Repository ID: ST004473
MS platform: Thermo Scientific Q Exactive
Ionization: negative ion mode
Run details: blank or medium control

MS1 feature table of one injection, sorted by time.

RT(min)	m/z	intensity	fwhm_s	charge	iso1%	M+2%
15.18	95.980	3.3e5	56	-	-	-
15.18	96.934	1.7e5	5	-	-	-
15.19	101.061	2.8e5	4	-	-	-
15.19	96.933	1.4e5	1	-	-	-
15.22	96.939	5.4e5	5	-	-	-
15.22	122.033	2.3e5	8	-	-	-
15.24	96.933	1.5e5	2	-	-	-
15.25	97.000	5.5e5	4	-	-	-
15.25	101.061	2.9e5	3	1	8	-
15.26	120.035	3.3e5	11	-	-	-
15.27	194.906	1.1e6	77	-	-	-
15.28	101.061	2.6e5	2	-	-	-
15.28	195.906	1.9e5	70	-	-	-
15.30	134.895	3.4e5	79	-	-	-
15.32	101.061	2.6e5	6	-	-	-
15.32	74.025	1.0e5	3	-	-	-
15.34	96.940	4.4e5	2	-	-	-
15.35	122.033	2.2e5	6	-	-	-
15.36	96.939	5.3e5	6	-	-	-
15.37	119.077	1.2e5	4	-	-	-
15.38	106.041	2.8e5	4	-	-	-
15.38	141.070	1.8e5	13	-	-	-
15.38	155.063	1.3e5	25	-	-	-
15.38	74.024	1.1e5	3	-	-	-
15.39	120.035	3.3e5	7	-	-	-
15.39	181.947	1.2e5	117	-	-	-
15.39	97.000	5.3e5	4	-	-	-
15.39	272.884	2.0e5	63	-	-	-
15.39	97.006	1.6e5	11	-	-	-
15.41	121.031	6.6e5	8	-	-	-
15.43	181.009	1.7e5	108	-	-	-
15.43	141.069	1.4e5	1	-	-	-
15.46	96.939	5.2e5	6	-	-	-
15.46	96.999	4.8e5	3	-	-	-
15.47	96.933	1.5e5	5	-	-	-
15.48	97.000	5.5e5	4	-	-	-
15.49	101.061	2.6e5	8	-	-	-
15.52	96.939	5.4e5	3	-	-	-
15.53	74.024	1.1e5	2	-	-	-
15.54	97.000	5.4e5	2	-	-	-
15.55	97.006	1.7e5	2	-	-	-
15.55	116.934	1.2e5	176	-	-	-
15.56	97.000	5.1e5	2	-	-	-
15.56	122.033	2.3e5	4	1	11	-
15.59	96.939	5.7e5	4	-	-	-
15.59	96.933	1.9e5	6	-	-	-
15.60	78.936	1.1e5	16	-	-	-
15.61	74.024	1.1e5	6	-	-	-
15.64	97.000	6.4e5	2	-	-	-
15.64	78.981	1.1e5	28	-	-	-
15.64	155.064	1.1e5	9	-	-	-
15.65	336.888	2.4e5	183	-	-	-
15.65	140.964	2.0e5	5	-	-	-
15.65	96.934	2.0e5	2	-	-	-
15.65	118.994	1.5e5	4	-	-	-
15.65	154.941	1.1e5	4	-	-	-
15.66	96.939	7.0e5	2	-	-	-
15.66	123.902	2.8e5	39	-	-	-
15.67	97.006	2.1e5	3	-	-	-
15.67	96.932	1.7e5	2	-	-	-
15.69	96.939	7.1e5	2	-	-	-
15.69	122.033	2.5e5	3	1	10	-
15.69	78.936	1.2e5	2	-	-	-
15.69	96.933	2.2e5	3	-	-	-
15.70	143.108	2.8e5	58	-	-	-
15.70	96.940	7.0e5	2	-	-	-
15.71	140.964	1.7e5	1	-	-	-
15.71	78.937	1.2e5	1	-	-	-
15.71	118.994	1.1e5	1	-	-	-
15.72	97.000	7.3e5	2	-	-	-
15.72	120.035	3.4e5	16	-	-	-
15.72	141.071	1.8e5	11	-	-	-
15.72	125.900	1.2e5	7	-	-	-
15.72	78.982	1.2e5	4	-	-	-
15.74	96.939	7.7e5	2	-	-	-
15.74	122.033	2.5e5	4	-	-	-
15.74	140.963	1.8e5	2	-	-	-
15.74	78.936	1.3e5	2	-	-	-
15.74	118.993	1.2e5	2	-	-	-
15.74	154.939	1.1e5	2	-	-	-
15.75	114.936	2.6e5	213	-	-	-
15.75	140.965	1.7e5	8	-	-	-
15.77	96.932	2.0e5	2	-	-	-
15.78	118.994	1.4e5	7	-	-	-
15.79	123.902	2.9e5	16	-	-	-
15.79	77.015	1.3e5	202	-	-	-
15.81	74.024	1.2e5	11	-	-	-
15.81	96.939	8.6e5	2	-	-	-
15.82	98.974	4.3e5	3	-	-	-
15.82	97.000	8.5e5	3	-	-	-
15.82	78.982	1.6e5	14	-	-	-
15.82	125.900	1.1e5	12	-	-	-
15.83	197.895	3.5e5	57	-	-	-
15.84	96.933	2.7e5	8	-	-	-
15.84	178.884	1.4e5	35	-	-	-
15.84	119.077	1.2e5	17	-	-	-
15.84	76.970	2.2e5	10	-	-	-
15.86	120.035	3.4e5	6	-	-	-
15.86	97.006	2.7e5	3	-	-	-
15.86	96.932	1.9e5	2	-	-	-
15.86	194.901	1.7e5	38	-	-	-
15.86	116.072	5.5e5	179	-	-	-
15.87	96.939	9.4e5	6	-	-	-
15.87	140.963	1.7e5	7	-	-	-
15.88	97.006	2.7e5	3	-	-	-
15.88	97.000	9.3e5	4	-	-	-
15.89	96.940	9.2e5	2	-	-	-
15.89	134.895	3.9e5	45	-	-	-
15.89	120.035	3.2e5	2	-	-	-
15.91	97.006	2.8e5	3	-	-	-
15.92	96.939	9.5e5	4	-	-	-
15.92	74.024	1.1e5	3	-	-	-
15.92	122.033	2.5e5	6	-	-	-
15.92	390.901	1.9e5	36	-	-	-
15.93	97.000	9.2e5	3	-	-	-
15.94	96.940	8.4e5	2	-	-	-
15.94	96.999	7.0e5	2	-	-	-
15.94	96.934	2.4e5	4	-	-	-
15.95	97.001	9.4e5	4	-	-	-
15.95	120.035	3.5e5	7	-	-	-
15.95	532.841	1.5e5	40	-	-	-
15.96	412.883	3.8e5	50	-	-	-
15.96	98.972	3.0e5	4	-	-	-
15.96	510.859	1.5e5	36	-	-	-
15.96	78.981	1.5e5	10	-	-	-
15.97	106.041	3.0e5	2	-	-	-
15.97	97.006	2.8e5	1	-	-	-
15.98	95.980	2.1e5	2	-	-	-
15.98	96.940	9.0e5	3	-	-	-
15.99	98.972	4.9e5	10	-	-	-
15.99	96.933	2.5e5	4	-	-	-
16.01	78.936	1.6e5	4	-	-	-
16.01	74.024	1.2e5	3	-	-	-
16.02	106.041	3.5e5	1	-	-	-
16.03	120.035	3.4e5	2	-	-	-
16.03	254.959	1.9e5	65	-	-	-
16.04	97.000	9.6e5	6	-	-	-
16.04	97.006	2.9e5	6	-	-	-
16.05	122.033	2.7e5	3	-	-	-
16.06	96.939	9.6e5	6	-	-	-
16.06	97.001	9.1e5	1	-	-	-
16.06	120.035	3.6e5	2	-	-	-
16.06	334.880	3.4e5	53	-	-	-
16.06	123.902	2.2e5	29	-	-	-
16.06	158.925	1.1e5	35	-	-	-
16.06	74.024	1.0e5	2	-	-	-
16.07	77.015	1.3e5	27	-	-	-
16.08	98.974	5.2e5	53	-	-	-
16.08	122.033	2.5e5	5	-	-	-
16.08	74.024	1.1e5	2	-	-	-
16.09	96.933	2.8e5	5	-	-	-
16.09	119.076	1.5e5	11	-	-	-
16.11	97.005	1.8e5	2	-	-	-
16.12	352.890	1.7e5	60	-	-	-
16.12	194.030	1.5e5	88	-	-	-
16.13	74.024	1.1e5	3	-	-	-
16.14	97.006	2.6e5	2	-	-	-
16.15	122.033	2.5e5	2	-	-	-
16.16	96.939	9.6e5	5	-	-	-
16.16	97.000	9.1e5	3	-	-	-
16.17	130.061	1.1e5	21	-	-	-
16.17	120.035	3.8e5	7	-	-	-
16.17	74.024	1.1e5	3	-	-	-
16.18	96.934	2.8e5	11	-	-	-
16.19	97.006	2.6e5	2	-	-	-
16.21	103.040	2.9e5	36	1	7	-
16.21	97.005	2.4e5	3	-	-	-
16.22	96.932	2.0e5	4	-	-	-
16.23	96.939	9.0e5	2	-	-	-
16.23	120.035	3.9e5	2	-	-	-
16.24	78.937	1.3e5	3	-	-	-
16.24	154.942	1.1e5	3	-	-	-
16.24	141.071	1.6e5	8	-	-	-
16.24	78.981	1.5e5	4	-	-	-
16.24	119.077	1.4e5	7	-	-	-
16.24	155.064	1.2e5	9	-	-	-
16.25	74.024	1.2e5	4	-	-	-
16.25	130.061	1.1e5	5	-	-	-
16.27	92.035	2.3e5	11	-	-	-
16.27	122.033	2.7e5	3	-	-	-
16.28	236.903	1.4e5	70	-	-	-
16.30	122.033	2.3e5	4	-	-	-
16.30	140.963	1.6e5	4	-	-	-
16.30	118.993	1.5e5	5	-	-	-
16.30	154.940	1.3e5	4	-	-	-
16.32	97.000	8.2e5	3	-	-	-
16.32	120.035	3.6e5	1	-	-	-
16.32	76.970	2.4e5	26	-	-	-
16.32	92.034	2.1e5	2	-	-	-
16.32	119.076	1.6e5	3	-	-	-
16.32	141.070	1.6e5	3	-	-	-
16.32	155.063	1.3e5	3	-	-	-
16.32	78.981	1.3e5	3	-	-	-
16.32	130.061	1.0e5	6	-	-	-
16.33	97.006	2.3e5	4	-	-	-
16.34	96.939	8.0e5	2	-	-	-
16.34	103.040	2.7e5	6	1	7	-
16.36	120.038	5.9e5	373	-	-	-
16.37	76.970	2.6e5	7	-	-	-
16.37	96.933	2.3e5	18	-	-	-
16.37	97.006	2.3e5	13	-	-	-
16.37	96.938	1.8e5	1	-	-	-
16.37	119.077	1.5e5	7	-	-	-
16.38	120.035	4.0e5	4	-	-	-
16.40	103.040	2.8e5	2	-	-	-
16.41	96.940	6.5e5	5	-	-	-
16.41	74.024	1.1e5	2	-	-	-
16.42	120.035	3.7e5	2	-	-	-
16.43	103.040	2.8e5	5	-	-	-
16.44	96.933	1.8e5	3	-	-	-
16.44	74.024	1.1e5	6	-	-	-
16.44	97.000	7.4e5	8	-	-	-
16.44	141.071	1.4e5	7	-	-	-
16.44	155.064	1.4e5	7	-	-	-
16.44	78.981	1.2e5	7	-	-	-
16.45	254.913	9.9e5	73	-	-	-
16.46	87.009	5.5e5	195	-	-	-
16.47	120.035	4.0e5	3	-	-	-
16.48	96.939	7.1e5	4	-	-	-
16.48	118.994	1.5e5	11	-	-	-
16.48	78.936	1.2e5	3	-	-	-
16.49	97.000	2.7e5	1	-	-	-
16.50	140.964	1.5e5	11	-	-	-
16.50	154.940	1.5e5	5	-	-	-
16.50	94.951	1.0e5	10	-	-	-
16.50	120.035	4.1e5	1	-	-	-
16.51	97.000	6.9e5	1	-	-	-
16.51	92.975	2.1e5	342	-	-	-
16.51	155.063	1.5e5	3	-	-	-
16.51	141.070	1.5e5	3	-	-	-
16.51	119.076	1.5e5	3	-	-	-
16.51	78.981	1.1e5	3	-	-	-
16.53	96.940	5.9e5	3	-	-	-
16.54	120.035	4.2e5	4	-	-	-
16.54	141.072	1.3e5	3	-	-	-
16.54	119.077	1.2e5	3	-	-	-
16.54	103.040	2.7e5	4	-	-	-
16.55	96.939	6.9e5	4	-	-	-
16.55	118.994	1.5e5	6	-	-	-
16.55	140.964	1.5e5	6	-	-	-
16.55	78.937	1.1e5	6	-	-	-
16.55	77.015	1.2e5	30	-	-	-
16.56	130.061	1.1e5	5	-	-	-
16.57	314.880	3.0e5	51	-	-	-
16.60	154.940	1.6e5	6	-	-	-
16.60	120.035	4.0e5	2	-	-	-
16.61	97.000	6.7e5	8	-	-	-
16.62	76.970	2.7e5	11	-	-	-
16.63	97.001	5.3e5	2	-	-	-
16.63	78.937	1.0e5	9	-	-	-
16.63	96.939	6.6e5	5	-	-	-
16.64	120.035	4.1e5	3	-	-	-
16.65	74.025	1.2e5	10	-	-	-
16.67	96.940	5.1e5	2	-	-	-
16.67	97.001	5.1e5	1	-	-	-
16.68	97.006	1.8e5	5	-	-	-
16.68	154.947	1.0e5	6	-	-	-
16.69	118.993	1.6e5	9	-	-	-
16.69	154.939	1.6e5	5	-	-	-
16.71	274.872	4.1e5	39	-	-	-
16.71	120.035	4.3e5	4	-	-	-
16.71	157.006	1.8e5	72	-	-	-
16.72	96.940	4.6e5	2	-	-	-
16.72	97.006	1.7e5	3	-	-	-
16.73	156.005	3.1e5	208	-	-	-
16.75	96.933	1.7e5	2	-	-	-
16.75	252.924	3.0e5	31	-	-	-
16.76	97.000	5.8e5	7	-	-	-
16.76	103.040	2.8e5	3	-	-	-
16.77	154.941	1.7e5	8	-	-	-
16.77	120.035	4.5e5	2	-	-	-
16.77	96.933	1.7e5	5	-	-	-
16.79	234.914	1.4e5	31	-	-	-
16.80	122.033	2.8e5	26	1	12	-
16.80	96.939	5.9e5	4	-	-	-
16.81	120.035	4.3e5	3	-	-	-
16.81	192.023	1.9e5	79	-	-	-
16.81	97.006	1.6e5	3	-	-	-
16.83	111.009	1.5e5	91	-	-	-
16.84	272.883	3.2e5	26	-	-	-
16.84	195.906	2.5e5	29	-	-	-
16.85	96.939	5.4e5	3	-	-	-
16.85	95.980	3.9e5	56	-	-	-
16.86	120.035	4.3e5	2	-	-	-
16.86	141.070	2.0e5	1	-	-	-
16.86	96.933	1.6e5	2	-	-	-
16.88	97.000	5.2e5	5	-	-	-
16.88	155.064	1.7e5	3	-	-	-
16.88	95.011	1.2e5	4	-	-	-
16.89	96.977	2.4e5	12	-	-	-
16.90	140.965	3.2e5	3	-	-	-
16.90	235.954	1.7e5	22	-	-	-
16.90	96.933	1.5e5	6	-	-	-
16.91	97.006	1.5e5	10	-	-	-
16.91	156.001	7.2e5	204	-	-	-
16.91	97.000	5.0e5	2	-	-	-
16.91	76.970	3.6e5	24	-	-	-
16.91	116.972	1.9e5	2	-	-	-
16.91	119.076	1.6e5	5	-	-	-
16.91	95.010	1.2e5	5	-	-	-
16.92	114.980	1.2e5	8	-	-	-
16.93	96.939	5.2e5	5	-	-	-
16.93	118.993	1.7e5	4	-	-	-
16.93	94.951	1.3e5	6	-	-	-
16.94	120.035	4.7e5	19	-	-	-
16.94	82.030	1.1e5	194	-	-	-
16.94	106.041	6.9e5	3	1	6	-
16.94	83.025	4.3e5	58	-	-	-
16.94	74.024	1.0e5	2	-	-	-
16.95	96.940	4.3e5	1	-	-	-
16.95	158.970	1.4e5	9	-	-	-
16.95	77.015	1.2e5	5	-	-	-
16.95	97.001	4.5e5	3	-	-	-
16.96	140.952	5.5e5	2	-	-	-
16.96	97.000	4.1e5	1	-	-	-
16.96	214.940	1.3e5	7	-	-	-
16.97	103.040	3.3e5	20	-	-	-
16.97	134.973	1.9e5	8	-	-	-
16.97	95.980	3.5e5	6	-	-	-
16.97	276.950	2.7e5	10	-	-	-
16.97	154.928	1.3e5	8	-	-	-
16.97	238.910	1.3e5	6	-	-	-
16.98	100.986	7.7e5	10	-	-	-
16.98	144.975	5.2e5	10	-	-	-
16.98	96.940	3.4e5	2	-	-	-
16.98	101.061	2.6e5	89	-	-	-
16.98	154.941	1.5e5	2	-	-	-
16.98	118.994	1.4e5	7	-	-	-
16.98	278.932	1.4e5	6	-	-	-
16.98	224.916	1.2e5	6	-	-	-
16.98	206.950	1.2e5	4	-	-	-
16.98	99.038	2.6e5	3	-	-	-
16.98	155.063	1.7e5	12	-	-	-
16.98	119.076	1.6e5	8	-	-	-
16.98	180.977	1.6e5	11	-	-	-
16.98	113.024	1.2e5	4	-	-	-
16.98	204.913	1.1e5	3	-	-	-
16.99	98.974	3.2e5	7	-	-	-
16.99	118.951	1.6e5	8	-	-	-
16.99	180.952	1.3e5	7	-	-	-
16.99	80.012	1.1e5	3	-	-	-
16.99	141.080	1.1e6	3	-	-	-
16.99	116.972	8.4e5	3	-	-	-
16.99	96.939	3.3e5	4	-	-	-
16.99	188.939	3.1e5	7	-	-	-
16.99	320.914	1.6e5	8	-	-	-
17.00	92.035	2.4e5	46	-	-	-
17.00	121.039	1.4e5	255	-	-	-
17.00	96.934	1.0e5	2	-	-	-
17.00	262.955	9.6e5	10	-	-	-
17.00	162.960	7.3e5	6	-	-	-
17.00	228.932	3.2e5	6	-	-	-
17.00	220.945	3.2e5	7	-	-	-
17.00	306.919	1.7e5	6	-	-	-
17.00	376.907	1.5e5	6	-	-	-
17.00	260.892	1.2e5	8	-	-	-
17.00	156.929	1.1e5	7	-	-	-
17.01	178.896	1.3e5	10	-	-	-
17.01	294.904	1.2e5	5	-	-	-
17.01	198.966	1.1e5	7	-	-	-
17.02	116.972	9.0e5	1	-	-	-
17.02	240.947	4.2e5	8	-	-	-
17.02	196.983	3.5e5	13	-	-	-
17.02	96.940	3.0e5	6	-	-	-
17.02	201.020	2.0e5	7	-	-	-
17.02	178.898	1.2e5	7	-	-	-
17.02	270.942	1.1e6	7	-	-	-
17.02	158.939	2.7e5	4	-	-	-
17.02	244.963	1.7e5	5	-	-	-
17.02	205.974	1.3e5	8	-	-	-
17.02	354.925	1.2e5	5	-	-	-
17.02	280.969	1.1e5	1	-	-	-
17.03	258.987	7.2e5	12	-	-	-
17.03	82.003	2.6e5	4	-	-	-
17.03	368.919	1.8e5	6	-	-	-
17.03	236.953	1.4e5	1	-	-	-
17.03	247.106	1.1e5	4	-	-	-
17.03	242.965	2.1e5	9	-	-	-
17.03	402.917	2.0e5	7	-	-	-
17.03	248.960	1.7e5	5	-	-	-
17.03	111.020	1.4e5	2	-	-	-
17.03	179.049	1.3e5	11	-	-	-
17.03	222.891	1.2e5	3	-	-	-
17.04	106.041	8.0e5	3	-	-	-
17.04	157.123	3.8e5	63	-	-	-
17.04	223.149	1.9e5	4	-	-	-
17.04	450.922	1.5e5	7	-	-	-
17.04	119.077	1.4e5	2	-	-	-
17.04	157.054	1.1e5	9	-	-	-
17.04	352.946	1.1e6	10	1	9	-
17.04	101.981	1.0e6	3	-	-	-
17.04	344.958	6.9e5	15	-	-	-
17.04	298.932	6.8e5	11	-	-	-
17.04	232.979	3.7e5	6	-	-	-
17.04	310.935	3.6e5	8	-	-	-
17.04	466.954	1.9e5	5	-	-	-
17.05	304.940	5.0e5	11	-	-	-
17.05	302.948	3.5e5	6	-	-	-
17.05	145.971	3.3e5	3	-	-	-
17.05	179.976	2.9e5	16	-	-	-
